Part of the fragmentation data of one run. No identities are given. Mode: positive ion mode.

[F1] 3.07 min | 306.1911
97.0732 / 13% | 101.1120 / 17% | 115.0450 / 50% | 124.8809 / 36% | 143.0712 / 12% | 165.0914 / 19% | 167.0522 / 5% | 169.0531 / 28% |
174.0211 / 12% | 181.0521 / 7% | 185.0603 / 9% | 189.1593 / 6% | 199.1631 / 6% | 205.1458 / 5% | 215.0080 / 15% | 224.1672 / 6% |
225.1883 / 14% | 232.0618 / 75% | 236.0051 / 6% | 242.9757 / 100% | 250.9153 / 7% | 261.0840 / 68% | 263.2704 / 5% | 270.0529 / 5% |
271.1458 / 8% | 274.2512 / 14% | 288.1456 / 82% | 289.2084 / 49%

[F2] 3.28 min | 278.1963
100.9823 / 4% | 122.0475 / 7% | 128.9874 / 13% | 139.0561 / 5% | 164.1382 / 6% | 173.9412 / 6% | 176.0991 / 6% | 180.9854 / 9% |
188.1651 / 7% | 191.0855 / 4% | 193.1311 / 6% | 196.0670 / 8% | 197.1045 / 12% | 203.1636 / 6% | 204.2616 / 6% | 204.9537 / 8% |
209.1161 / 4% | 215.1743 / 100% | 217.2521 / 5% | 218.9529 / 15% | 220.1260 / 4% | 221.1675 / 11% | 222.1272 / 7% | 232.1575 / 4% |
243.2369 / 3% | 247.0113 / 17% | 260.2173 / 26% | 261.2511 / 7%

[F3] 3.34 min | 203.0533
57.0358 / 7% | 119.0200 / 10% | 129.0641 / 28% | 131.0920 / 18% | 143.1086 / 57% | 144.0183 / 27% | 157.1111 / 62% | 161.0725 / 16% |
161.8342 / 6% | 175.1892 / 17% | 183.1543 / 14% | 185.1790 / 100% | 186.1819 / 24%

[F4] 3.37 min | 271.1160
123.0418 / 16% | 125.0208 / 5% | 128.9536 / 60% | 132.9126 / 2% | 137.0577 / 11% | 179.0661 / 2% | 197.0789 / 48% | 213.0235 / 3% |
233.8577 / 2% | 271.1153 / 100%

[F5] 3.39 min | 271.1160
122.9530 / 21% | 124.9821 / 8% | 136.9287 / 19% | 139.1268 / 3% | 151.0413 / 3% | 179.0860 / 5% | 181.0347 / 5% | 196.9955 / 100% |
211.0970 / 6% | 225.1985 / 4% | 239.0628 / 6% | 253.1748 / 26%

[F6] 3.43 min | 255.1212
94.9734 / 5% | 123.0413 / 14% | 138.0658 / 7% | 139.8899 / 5% | 146.9621 / 5% | 181.0836 / 65% | 195.1380 / 40% | 200.2335 / 5% |
213.8486 / 5% | 222.2004 / 5% | 223.1001 / 6% | 255.1205 / 100%

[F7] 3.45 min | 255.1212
123.0539 / 34% | 125.0996 / 5% | 135.1453 / 3% | 137.0150 / 15% | 140.0825 / 3% | 157.1909 / 3% | 181.0408 / 49% | 185.2055 / 5% |
193.1882 / 3% | 195.1776 / 100% | 197.1612 / 3% | 205.2324 / 3% | 209.0599 / 4% | 219.2792 / 15% | 223.0237 / 4% | 237.2254 / 48%

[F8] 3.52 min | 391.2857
71.0914 / 13% | 113.1060 / 38% | 148.9393 / 98% | 166.9486 / 21% | 261.1775 / 22% | 279.1135 / 100%

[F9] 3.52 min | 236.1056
97.0884 / 6% | 150.0313 / 1% | 177.0549 / 1% | 178.0629 / 12% | 179.1079 / 1% | 219.1021 / 18% | 236.1050 / 100%

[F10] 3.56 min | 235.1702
102.0504 / 3% | 108.9922 / 10% | 118.1395 / 14% | 119.1603 / 6% | 121.1103 / 6% | 133.1623 / 5% | 138.1102 / 5% | 148.9933 / 3% |
161.0943 / 18% | 179.1398 / 33% | 189.1074 / 6% | 191.0894 / 11% | 200.0257 / 12% | 203.1365 / 7% | 206.1028 / 5% | 218.0271 / 5% |
219.1170 / 100%

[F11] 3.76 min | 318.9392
115.0713 / 8% | 123.1103 / 8% | 132.1549 / 6% | 132.9876 / 7% | 160.9242 / 15% | 180.1131 / 7% | 186.0228 / 15% | 187.9009 / 13% |
200.1656 / 11% | 209.0188 / 22% | 221.1355 / 9% | 237.1523 / 7% | 243.0991 / 8% | 245.1663 / 12% | 254.1235 / 6% | 256.3088 / 11% |
259.3019 / 8% | 261.3154 / 13% | 262.1591 / 7% | 273.1856 / 8% | 275.1893 / 7% | 287.2668 / 8% | 288.2712 / 13% | 289.0080 / 7% |
300.1787 / 33% | 301.1472 / 100% | 302.1425 / 10% | 310.2475 / 26%

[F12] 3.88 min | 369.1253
90.0544 / 7% | 116.0333 / 3% | 116.0707 / 4% | 160.0429 / 29% | 161.0464 / 17% | 162.0386 / 100% | 176.0707 / 5% | 202.0333 / 6% |
203.0808 / 3% | 208.0972 / 13% | 217.0636 / 7% | 218.0681 / 6% | 219.0591 / 33% | 222.0378 / 13% | 234.0585 / 8% | 236.0526 / 5% |
337.1024 / 38%

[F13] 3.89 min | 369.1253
115.9862 / 4% | 159.9467 / 26% | 160.9801 / 17% | 161.9674 / 100% | 208.0741 / 14% | 209.1402 / 4% | 210.1137 / 6% | 234.0885 / 9% |
311.1819 / 3% | 337.1202 / 31% | 351.1484 / 7%

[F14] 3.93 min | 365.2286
121.1066 / 9% | 136.0438 / 15% | 155.0146 / 14% | 157.0022 / 17% | 169.0763 / 9% | 172.1693 / 9% | 180.1292 / 10% | 185.0707 / 10% |
202.0709 / 10% | 203.0558 / 12% | 212.1053 / 9% | 226.0177 / 9% | 234.0262 / 11% | 238.2701 / 12% | 247.1002 / 32% | 252.1503 / 11% |
261.1757 / 16% | 268.0649 / 9% | 278.9086 / 10% | 290.0944 / 8% | 291.2056 / 13% | 300.9370 / 13% | 302.1848 / 23% | 305.2647 / 25% |
317.0251 / 10% | 320.2105 / 17% | 329.1417 / 10% | 347.2108 / 100%

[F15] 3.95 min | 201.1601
74.0303 / 100% | 111.1036 / 4% | 114.1520 / 13% | 123.0358 / 8% | 138.0956 / 96% | 141.1120 / 4% | 142.1772 / 6% | 144.0309 / 4% |
145.1505 / 12% | 156.0840 / 51% | 156.9813 / 3% | 159.0636 / 7% | 159.9928 / 18% | 168.2150 / 34% | 169.1504 / 9% | 171.1143 / 8% |
173.2148 / 19% | 174.1326 / 6% | 183.1476 / 51% | 184.1886 / 20% | 184.8073 / 4%

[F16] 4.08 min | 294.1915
97.0779 / 5% | 99.0598 / 10% | 101.0500 / 26% | 113.1178 / 6% | 121.1115 / 12% | 123.0536 / 25% | 130.9857 / 7% | 133.0464 / 5% |
141.1178 / 6% | 155.0388 / 4% | 175.1535 / 5% | 181.1371 / 29% | 185.0275 / 5% | 195.0844 / 5% | 213.1573 / 13% | 220.2379 / 16% |
221.1245 / 3% | 230.1633 / 6% | 231.1861 / 92% | 232.0979 / 3% | 234.2726 / 4% | 236.1429 / 5% | 237.1441 / 9% | 249.1840 / 28% |
276.1959 / 100% | 277.1995 / 8%

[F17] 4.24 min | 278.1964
101.0456 / 5% | 123.1267 / 6% | 137.0776 / 4% | 143.0914 / 4% | 181.0199 / 20% | 192.1666 / 4% | 208.1026 / 3% | 215.0095 / 100% |
260.2490 / 15% | 261.1311 / 4%

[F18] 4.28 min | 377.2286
100.0376 / 25% | 122.9516 / 39% | 133.1096 / 42% | 161.0239 / 34% | 191.2444 / 27% | 193.1502 / 67% | 197.0509 / 67% | 211.1040 / 32% |
213.0197 / 33% | 227.2044 / 51% | 229.1055 / 45% | 237.0905 / 40% | 252.2249 / 30% | 271.1910 / 64% | 273.2641 / 26% | 292.3119 / 33% |
297.1267 / 60% | 299.2706 / 56% | 303.1592 / 79% | 314.0829 / 64% | 316.1741 / 43% | 317.1638 / 71% | 332.3320 / 85% | 342.1861 / 26% |
345.3376 / 100% | 359.2218 / 79% | 360.2254 / 97% | 369.1392 / 77%

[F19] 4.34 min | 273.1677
83.0031 / 4% | 90.0371 / 4% | 101.9875 / 12% | 117.0915 / 5% | 123.0981 / 7% | 138.0800 / 10% | 155.1168 / 4% | 158.0221 / 5% |
167.0853 / 5% | 173.1809 / 4% | 181.1921 / 6% | 189.1851 / 21% | 197.1341 / 29% | 199.1937 / 10% | 213.2708 / 25% | 215.9954 / 8% |
217.1430 / 6% | 218.9450 / 4% | 223.1691 / 4% | 226.2654 / 14% | 228.1346 / 32% | 229.0704 / 12% | 231.1643 / 5% | 240.1012 / 5% |
241.2699 / 9% | 245.2364 / 19% | 255.2597 / 100% | 256.2933 / 42%

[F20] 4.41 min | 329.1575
122.9568 / 16% | 137.0171 / 23% | 138.0249 / 3% | 139.0662 / 3% | 181.0948 / 17% | 183.0471 / 18% | 195.0780 / 20% | 197.0821 / 38% |
237.1378 / 5% | 239.1782 / 7% | 251.0429 / 5% | 253.1064 / 11% | 255.1193 / 100% | 269.2227 / 9% | 311.2105 / 3%

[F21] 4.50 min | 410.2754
97.0614 / 42% | 99.0320 / 13% | 101.0844 / 11% | 111.1111 / 8% | 113.0518 / 10% | 123.0848 / 40% | 125.0364 / 8% | 131.1477 / 9% |
137.0295 / 7% | 141.0780 / 25% | 157.0605 / 23% | 161.1577 / 7% | 165.1503 / 14% | 171.1961 / 10% | 181.1165 / 10% | 195.1598 / 7% |
215.1431 / 16% | 217.1142 / 6% | 255.1731 / 6% | 295.1876 / 36% | 313.2824 / 10% | 329.2635 / 78% | 336.2426 / 7% | 347.2731 / 39% |
365.1622 / 20% | 392.2710 / 100% | 393.3644 / 9% | 401.3452 / 14%

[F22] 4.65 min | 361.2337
122.9882 / 24% | 137.0402 / 13% | 139.0976 / 12% | 155.0428 / 15% | 168.1916 / 7% | 193.0884 / 15% | 195.1014 / 20% | 197.1127 / 40% |
198.1523 / 24% | 211.1064 / 26% | 213.1396 / 54% | 229.1466 / 10% | 237.0722 / 10% | 241.3015 / 19% | 255.2136 / 38% | 259.2129 / 12% |
271.2355 / 40% | 273.2557 / 20% | 275.1992 / 11% | 287.1633 / 100% | 298.2236 / 29% | 300.8586 / 16% | 305.0103 / 14% | 319.0536 / 15% |
322.9974 / 8% | 325.3516 / 14% | 343.4056 / 15% | 344.3412 / 31%

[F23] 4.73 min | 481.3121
123.0750 / 20% | 128.9364 / 9% | 156.9891 / 38% | 159.1858 / 9% | 179.0106 / 6% | 181.1176 / 12% | 193.2021 / 11% | 215.1532 / 25% |
266.1666 / 7% | 267.0956 / 9% | 335.3511 / 9% | 341.1173 / 12% | 350.2882 / 9% | 353.2810 / 35% | 369.2720 / 70% | 387.2769 / 56% |
397.2172 / 10% | 405.2183 / 100% | 418.3742 / 19% | 421.4769 / 9% | 422.3738 / 8% | 423.4232 / 69% | 438.0810 / 7% | 439.5393 / 6% |
442.8667 / 7% | 446.2085 / 9% | 463.3408 / 48% | 464.2767 / 26%

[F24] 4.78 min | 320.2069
99.1031 / 16% | 111.0312 / 7% | 113.1222 / 6% | 115.0602 / 6% | 121.0881 / 5% | 122.9439 / 22% | 125.0646 / 11% | 127.0814 / 8% |
139.1441 / 11% | 157.1821 / 11% | 159.0457 / 6% | 161.0914 / 7% | 167.0959 / 8% | 179.0837 / 7% | 181.1843 / 6% | 185.0344 / 9% |
207.0215 / 9% | 221.1532 / 9% | 227.1477 / 18% | 244.9959 / 18% | 249.1659 / 8% | 257.2254 / 21% | 275.1382 / 13% | 285.1844 / 57% |
288.2854 / 6% | 292.2948 / 6% | 302.0458 / 48% | 303.1682 / 100%

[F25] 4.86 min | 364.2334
94.9903 / 15% | 105.0621 / 10% | 111.0218 / 27% | 113.0673 / 61% | 123.0871 / 15% | 124.9932 / 10% | 147.1442 / 12% | 195.2162 / 8% |
203.1361 / 7% | 209.1872 / 9% | 227.1307 / 8% | 232.1485 / 11% | 234.2333 / 13% | 243.1628 / 11% | 245.1202 / 10% | 248.2207 / 9% |
255.1846 / 8% | 290.2486 / 33% | 300.3047 / 8% | 301.2400 / 31% | 305.2305 / 8% | 307.1187 / 12% | 319.3555 / 32% | 320.0230 / 9% |
321.2647 / 8% | 329.2788 / 8% | 346.2994 / 100% | 347.2565 / 10%

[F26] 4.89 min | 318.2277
95.1015 / 10% | 97.0593 / 11% | 98.9646 / 7% | 101.1289 / 4% | 109.1145 / 9% | 113.0257 / 4% | 123.1020 / 14% | 125.0957 / 5% |
127.0907 / 4% | 133.0951 / 3% | 137.0277 / 20% | 154.9940 / 5% | 157.1090 / 6% | 159.1176 / 6% | 171.1244 / 5% | 177.1615 / 5% |
179.1237 / 12% | 185.2018 / 4% | 215.1422 / 6% | 219.2135 / 4% | 221.1979 / 5% | 239.2789 / 4% | 244.2534 / 10% | 255.1721 / 100% |
273.2263 / 21% | 283.2419 / 9% | 300.2034 / 13% | 301.1549 / 20%

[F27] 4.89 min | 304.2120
201.0464 / 17% | 219.0575 / 4% | 245.0727 / 100% | 273.0670 / 7% | 304.2120 / 5%

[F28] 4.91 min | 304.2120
99.0358 / 47% | 109.0219 / 8% | 111.0582 / 14% | 121.1648 / 6% | 137.1451 / 7% | 143.0435 / 9% | 147.1081 / 8% | 151.1715 / 12% |
163.1310 / 11% | 165.1529 / 19% | 185.1168 / 16% | 216.0988 / 9% | 220.1784 / 7% | 223.1307 / 18% | 238.0995 / 9% | 239.2281 / 12% |
241.2188 / 53% | 244.1064 / 12% | 245.1096 / 43% | 259.1784 / 100% | 269.2421 / 15% | 272.2288 / 8% | 273.1284 / 61% | 278.0898 / 6% |
286.3017 / 38% | 287.1966 / 61% | 288.9977 / 13% | 294.0908 / 9%

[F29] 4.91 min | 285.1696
95.0854 / 9% | 98.9845 / 9% | 107.0856 / 8% | 121.1012 / 8% | 123.0413 / 10% | 123.0807 / 9% | 124.9990 / 9% | 137.0601 / 29% |
151.0751 / 26% | 151.1486 / 25% | 155.0703 / 15% | 160.9755 / 9% | 169.0859 / 10% | 175.1480 / 10% | 179.0696 / 9% | 179.1067 / 8% |
183.0654 / 20% | 195.0987 / 11% | 197.0801 / 22% | 211.1699 / 14% | 221.1540 / 12% | 222.9703 / 9% | 223.1667 / 7% | 239.1646 / 71% |
253.1038 / 8% | 253.1394 / 7% | 267.1581 / 35% | 285.1674 / 100%

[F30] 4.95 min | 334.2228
59.0157 / 10% | 97.1032 / 9% | 112.9808 / 34% | 123.1436 / 6% | 156.1709 / 11% | 163.1909 / 9% | 167.0195 / 10% | 169.0988 / 18% |
183.2208 / 13% | 187.0094 / 10% | 195.0256 / 9% | 204.1649 / 6% | 215.1491 / 7% | 219.0652 / 12% | 222.1004 / 10% | 244.1808 / 26% |
253.2744 / 25% | 255.0167 / 7% | 271.1392 / 45% | 275.2921 / 5% | 284.2141 / 13% | 289.2769 / 31% | 293.3306 / 6% | 299.2957 / 10% |
302.3248 / 10% | 307.0751 / 21% | 316.1888 / 100% | 317.1727 / 45%

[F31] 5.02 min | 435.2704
193.1292 / 14% | 210.0928 / 15% | 221.0370 / 16% | 222.9622 / 9% | 227.2228 / 12% | 261.2202 / 12% | 272.1648 / 9% | 278.2461 / 9% |
285.0797 / 9% | 295.1552 / 10% | 303.2480 / 23% | 323.0067 / 61% | 325.0088 / 55% | 329.3323 / 30% | 343.3546 / 14% | 351.1983 / 31% |
361.2013 / 26% | 372.3057 / 39% | 373.2551 / 14% | 375.0317 / 15% | 376.2169 / 13% | 377.2713 / 31% | 389.1243 / 47% | 390.3037 / 24% |
391.2139 / 22% | 403.1780 / 19% | 417.2405 / 100% | 418.1928 / 11%

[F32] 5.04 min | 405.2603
133.0181 / 4% | 156.9328 / 3% | 174.9357 / 7% | 185.1006 / 4% | 224.1968 / 8% | 233.1608 / 6% | 257.1421 / 4% | 265.1577 / 5% |
285.2369 / 6% | 293.0518 / 7% | 303.2039 / 4% | 304.1529 / 100% | 306.2066 / 4% | 307.0729 / 6% | 331.2711 / 6% | 342.2238 / 33% |
345.3495 / 9% | 346.3530 / 4% | 347.3228 / 8% | 348.0012 / 4% | 349.4292 / 5% | 360.7064 / 10% | 361.9436 / 4% | 373.2805 / 6% |
378.4037 / 4% | 379.9372 / 4% | 387.4657 / 27% | 390.4550 / 4%

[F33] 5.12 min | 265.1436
119.0493 / 6% | 123.0813 / 3% | 137.0590 / 4% | 149.0598 / 100% | 163.0756 / 3% | 177.1291 / 4% | 191.1067 / 3% | 206.1401 / 4% |
219.1381 / 23% | 222.9771 / 9% | 223.9780 / 7% | 247.0945 / 5% | 247.1328 / 52% | 247.1681 / 6% | 265.1412 / 67%

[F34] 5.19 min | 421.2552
95.0390 / 25% | 97.1128 / 14% | 99.1309 / 11% | 101.0280 / 11% | 111.0863 / 19% | 112.9892 / 23% | 114.9913 / 18% | 125.0521 / 26% |
126.9945 / 18% | 155.1417 / 11% | 157.0335 / 13% | 181.0610 / 12% | 221.1515 / 9% | 226.9653 / 11% | 241.2999 / 9% | 251.1522 / 13% |
261.1971 / 13% | 291.2536 / 10% | 306.2006 / 8% | 325.3037 / 77% | 334.3138 / 27% | 341.3828 / 17% | 348.3242 / 16% | 359.2686 / 95% |
377.3838 / 65% | 399.9460 / 13% | 404.3923 / 100% | 405.2915 / 31%

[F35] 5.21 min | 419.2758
128.8585 / 40% | 136.9210 / 52% | 211.1306 / 42% | 227.1198 / 61% | 233.1164 / 49% | 271.2104 / 69% | 275.0768 / 42% | 285.2174 / 64% |
287.1813 / 31% | 303.1810 / 47% | 307.2065 / 34% | 318.1809 / 50% | 327.3344 / 45% | 329.0980 / 31% | 334.1710 / 42% | 335.1354 / 72% |
343.1917 / 42% | 345.2602 / 59% | 355.3535 / 49% | 356.3059 / 38% | 361.2541 / 100% | 363.2210 / 42% | 373.2823 / 100% | 376.2105 / 36% |
384.4667 / 60% | 387.3194 / 51% | 401.3458 / 59% | 402.2713 / 99%

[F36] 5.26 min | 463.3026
112.0304 / 8% | 196.9729 / 7% | 253.1706 / 12% | 263.1069 / 11% | 283.1828 / 11% | 292.2284 / 7% | 305.2446 / 34% | 327.2226 / 31% |
347.2783 / 10% | 348.4039 / 7% | 369.4266 / 7% | 375.3388 / 6% | 378.1335 / 17% | 379.0807 / 9% | 389.3547 / 11% | 390.4211 / 6% |
391.3337 / 6% | 400.3521 / 12% | 403.4012 / 17% | 405.2900 / 23% | 416.1259 / 13% | 418.1785 / 6% | 419.1980 / 27% | 420.3852 / 12% |
431.4718 / 8% | 445.3958 / 49% | 446.1922 / 100% | 447.2950 / 7%

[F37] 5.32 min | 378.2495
99.0567 / 48% | 113.0498 / 36% | 115.0461 / 17% | 123.0531 / 28% | 130.9318 / 14% | 137.0234 / 19% | 141.0299 / 18% | 191.1034 / 46% |
247.3076 / 23% | 248.2502 / 16% | 265.0881 / 17% | 272.1636 / 16% | 273.1904 / 16% | 290.1094 / 15% | 296.2313 / 15% | 297.2395 / 37% |
301.1562 / 21% | 315.2362 / 32% | 318.1453 / 25% | 321.1502 / 16% | 328.1951 / 16% | 333.2921 / 100% | 337.0179 / 22% | 342.3109 / 18% |
343.1358 / 17% | 360.3141 / 88% | 361.0611 / 59% | 369.7366 / 36%

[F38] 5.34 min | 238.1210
98.0962 / 13% | 156.1383 / 100% | 180.0786 / 16% | 238.1206 / 45%

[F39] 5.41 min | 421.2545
102.1208 / 13% | 129.0618 / 8% | 184.8538 / 6% | 189.0310 / 5% | 235.1379 / 5% | 273.2766 / 5% | 292.1060 / 7% | 296.1940 / 7% |
304.2260 / 7% | 306.9893 / 8% | 315.3223 / 7% | 319.2593 / 11% | 341.3227 / 15% | 342.8643 / 5% | 347.1285 / 7% | 358.2686 / 34% |
361.3842 / 12% | 362.9893 / 8% | 375.0871 / 11% | 376.3268 / 56% | 378.0249 / 6% | 379.0305 / 6% | 385.4464 / 9% | 389.3132 / 5% |
399.7946 / 6% | 403.1906 / 100% | 404.2471 / 58% | 412.8568 / 8%

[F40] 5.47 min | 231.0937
100.1078 / 9% | 105.0526 / 15% | 113.0823 / 5% | 127.0992 / 8% | 145.0937 / 6% | 147.1002 / 4% | 155.0861 / 5% | 157.0916 / 12% |
158.0090 / 7% | 159.0273 / 7% | 161.1363 / 6% | 171.0508 / 21% | 173.1124 / 9% | 175.0113 / 63% | 185.1150 / 14% | 195.0161 / 17% |
196.0640 / 14% | 199.1313 / 10% | 203.1711 / 100% | 213.1201 / 75% | 214.1131 / 70%

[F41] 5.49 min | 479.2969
159.9912 / 26% | 222.9863 / 16% | 234.0105 / 18% | 321.1468 / 30% | 325.2704 / 19% | 342.2514 / 16% | 351.0551 / 17% | 354.0668 / 26% |
359.0995 / 15% | 360.2909 / 15% | 363.3477 / 17% | 369.2919 / 18% | 375.1939 / 23% | 378.2459 / 19% | 402.8679 / 21% | 403.4841 / 24% |
408.0085 / 21% | 415.3292 / 15% | 416.3278 / 38% | 419.2893 / 47% | 421.3542 / 72% | 434.4349 / 46% | 435.1765 / 42% | 447.3786 / 21% |
450.2226 / 15% | 461.2981 / 100% | 462.2691 / 65% | 471.8580 / 28%

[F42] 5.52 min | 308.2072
99.1351 / 3% | 101.1314 / 11% | 123.0500 / 5% | 124.0647 / 4% | 134.1091 / 4% | 135.0957 / 11% | 140.0486 / 6% | 155.1136 / 4% |
168.1428 / 3% | 180.1184 / 4% | 207.0927 / 8% | 234.2394 / 3% | 241.1352 / 4% | 249.2661 / 8% | 263.2259 / 22% | 264.1805 / 10% |
265.1007 / 7% | 267.0578 / 4% | 276.2068 / 5% | 290.2293 / 55% | 291.2288 / 100%

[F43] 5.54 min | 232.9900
95.0489 / 4% | 111.0440 / 32% | 123.0802 / 6% | 135.0803 / 18% | 149.0597 / 36% | 159.0802 / 9% | 161.0960 / 6% | 163.0757 / 5% |
170.9971 / 5% | 173.0961 / 5% | 175.0755 / 4% | 177.0913 / 8% | 187.0738 / 4% | 187.1119 / 100% | 189.1279 / 4% | 191.1067 / 24% |
191.1436 / 3% | 203.1072 / 4% | 205.0864 / 8% | 205.1223 / 54% | 215.1066 / 61% | 215.1454 / 4% | 232.9908 / 5%

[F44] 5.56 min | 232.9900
111.0281 / 4% | 123.0735 / 4% | 135.0266 / 4% | 149.0676 / 8% | 175.0765 / 5% | 187.0558 / 100% | 189.0580 / 5% | 191.1425 / 9% |
205.0529 / 44% | 215.0720 / 50%

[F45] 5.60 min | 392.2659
97.0330 / 15% | 99.0695 / 13% | 113.0581 / 14% | 123.0307 / 24% | 139.1216 / 15% | 141.0162 / 14% | 148.9809 / 55% | 150.0914 / 23% |
157.1193 / 10% | 167.0213 / 13% | 209.2258 / 7% | 261.0505 / 19% | 262.1082 / 16% | 279.2835 / 16% | 280.2575 / 46% | 287.1517 / 8% |
292.2497 / 8% | 295.2595 / 10% | 306.2652 / 7% | 311.3394 / 7% | 313.3812 / 9% | 318.2868 / 14% | 329.1822 / 100% | 334.2250 / 9% |
341.3229 / 11% | 347.1316 / 16% | 374.3087 / 48% | 375.2843 / 25%

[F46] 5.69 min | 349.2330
117.9651 / 9% | 135.0366 / 16% | 139.1826 / 19% | 143.0440 / 15% | 168.9671 / 7% | 177.0453 / 10% | 181.1103 / 14% | 187.1349 / 9% |
215.1891 / 7% | 218.2489 / 11% | 219.0794 / 15% | 235.0891 / 14% | 247.0944 / 18% | 252.1350 / 7% | 261.2459 / 30% | 279.1096 / 9% |
284.2675 / 9% | 289.1493 / 16% | 291.2255 / 48% | 292.3173 / 45% | 303.3541 / 7% | 304.2763 / 35% | 305.2168 / 24% | 305.8239 / 7% |
314.3534 / 10% | 317.2859 / 11% | 331.1906 / 100% | 332.3508 / 58%

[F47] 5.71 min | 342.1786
97.0108 / 8% | 141.1323 / 8% | 153.9493 / 10% | 183.1898 / 11% | 186.1991 / 9% | 207.1898 / 7% | 215.1855 / 8% | 223.1913 / 10% |
225.1988 / 18% | 251.2975 / 7% | 254.1890 / 11% | 258.2599 / 9% | 261.1492 / 16% | 266.3033 / 9% | 279.3403 / 9% | 282.1461 / 20% |
283.7368 / 20% | 285.3503 / 9% | 286.2420 / 26% | 294.3346 / 7% | 296.2227 / 18% | 297.2436 / 100% | 298.1785 / 8% | 307.3348 / 27% |
312.3329 / 19% | 324.3339 / 60% | 325.2839 / 23% | 327.2731 / 8%

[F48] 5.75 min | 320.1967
97.0864 / 21% | 101.1224 / 8% | 107.0675 / 7% | 115.1064 / 29% | 123.0977 / 10% | 125.0956 / 44% | 127.0839 / 6% | 135.1570 / 10% |
139.1754 / 23% | 140.9876 / 10% | 143.0753 / 28% | 157.1271 / 62% | 163.1219 / 35% | 181.1199 / 18% | 195.2493 / 15% | 205.1985 / 8% |
221.7768 / 8% | 227.1802 / 8% | 236.1855 / 7% | 237.2527 / 26% | 242.2353 / 6% | 253.3040 / 7% | 261.1785 / 10% | 263.0539 / 9% |
273.3033 / 10% | 276.2839 / 6% | 302.2754 / 100% | 303.2705 / 71%

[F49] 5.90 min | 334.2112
109.0598 / 4% | 111.0104 / 3% | 113.0783 / 9% | 115.1046 / 3% | 167.1093 / 6% | 169.1295 / 7% | 170.1393 / 3% | 181.2099 / 7% |
183.1478 / 5% | 233.1213 / 5% | 246.1845 / 4% | 251.2671 / 21% | 258.3130 / 5% | 260.2166 / 15% | 271.2242 / 7% | 278.1926 / 4% |
289.1812 / 6% | 292.2163 / 9% | 293.2505 / 3% | 302.1052 / 6% | 314.3805 / 4% | 316.2402 / 100% | 317.1930 / 7%

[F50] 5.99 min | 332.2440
99.0536 / 5% | 112.9827 / 35% | 123.0951 / 14% | 133.1037 / 4% | 151.1376 / 17% | 169.0476 / 100% | 173.2141 / 4% | 177.0822 / 4% |
193.1877 / 4% | 197.0468 / 6% | 209.0772 / 7% | 211.2169 / 6% | 216.1806 / 14% | 233.0585 / 5% | 247.2131 / 4% | 249.2426 / 4% |
251.2155 / 9% | 258.3111 / 42% | 269.1221 / 20% | 272.1748 / 11% | 274.1913 / 5% | 287.2543 / 25% | 289.2234 / 4% | 297.2068 / 10% |
300.2357 / 13% | 304.2711 / 39% | 314.3044 / 71% | 315.3711 / 69%

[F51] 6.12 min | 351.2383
100.9998 / 17% | 175.1882 / 5% | 193.1008 / 3% | 217.0652 / 8% | 250.1474 / 3% | 291.2207 / 15% | 292.9862 / 11% | 315.0747 / 4% |
319.2382 / 4% | 333.2431 / 27% | 334.2095 / 100%

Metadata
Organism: Homo sapiens
Instrument: LTQ Orbitrap Velos
Study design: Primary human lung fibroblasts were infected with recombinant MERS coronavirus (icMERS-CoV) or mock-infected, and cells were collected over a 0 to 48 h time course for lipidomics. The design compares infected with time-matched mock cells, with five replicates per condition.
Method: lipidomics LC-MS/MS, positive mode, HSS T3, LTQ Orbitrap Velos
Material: primary lung fibroblasts
Time: 12 h
Treatment: mock infection (no virus)
Study: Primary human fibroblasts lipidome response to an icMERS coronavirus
